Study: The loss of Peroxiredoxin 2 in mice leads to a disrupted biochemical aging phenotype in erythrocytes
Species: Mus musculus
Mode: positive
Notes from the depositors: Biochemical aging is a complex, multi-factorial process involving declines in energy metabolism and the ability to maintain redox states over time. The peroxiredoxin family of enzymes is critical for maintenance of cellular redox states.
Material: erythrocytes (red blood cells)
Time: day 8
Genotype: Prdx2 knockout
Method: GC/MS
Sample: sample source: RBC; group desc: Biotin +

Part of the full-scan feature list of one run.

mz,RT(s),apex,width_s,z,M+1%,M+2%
209.1,736,9.8e4,6,-,-,-
77.1,736,8.5e4,3,-,-,-
282.3,737,6.9e4,3,-,-,-
96.3,737,6.3e4,1,-,-,-
148.2,737,1.0e5,4,-,-,-
95.1,737,6.2e4,1,-,-,-
193.2,738,7.3e4,2,-,-,-
206.3,739,1.0e5,3,-,-,-
281.9,740,6.0e4,1,-,-,-
83.2,740,6.2e4,1,-,-,-
148.1,740,7.2e4,2,-,-,-
82.2,740,6.2e4,1,-,-,-
204.4,741,1.1e5,1,-,-,-
133.1,742,1.1e5,1,-,-,-
191.1,742,7.7e4,3,-,-,-
206.3,742,1.1e5,5,-,-,-
290.3,742,8.1e4,2,1,16,-
299.2,742,1.1e5,1,-,-,-
282.1,742,8.6e4,1,-,-,-
132.6,742,6.1e4,1,-,-,-
146.6,743,1.3e5,3,-,-,-
190.8,744,6.5e4,1,-,-,-
221.1,744,5.8e4,2,-,-,-
76.4,744,8.1e4,3,-,-,-
115.2,744,5.8e4,1,-,-,-
209.1,744,1.1e5,9,1,26,-
119.9,744,7.6e4,2,-,-,-
301.2,744,7.4e4,1,-,-,-
300.1,744,7.0e4,3,-,-,-
104.1,745,2.6e5,1,-,-,-
78.1,745,2.4e5,1,-,-,-
119.1,745,1.7e5,1,-,-,-
89.3,745,1.7e5,1,-,-,-
69.1,745,1.6e5,1,-,-,-
77.1,745,1.5e5,1,-,-,-
70.1,745,1.1e5,1,-,-,-
134.0,745,1.1e5,1,-,-,-
106.1,745,1.1e5,1,-,-,-
95.8,745,1.1e5,1,-,-,-
117.0,745,1.0e5,1,-,-,-
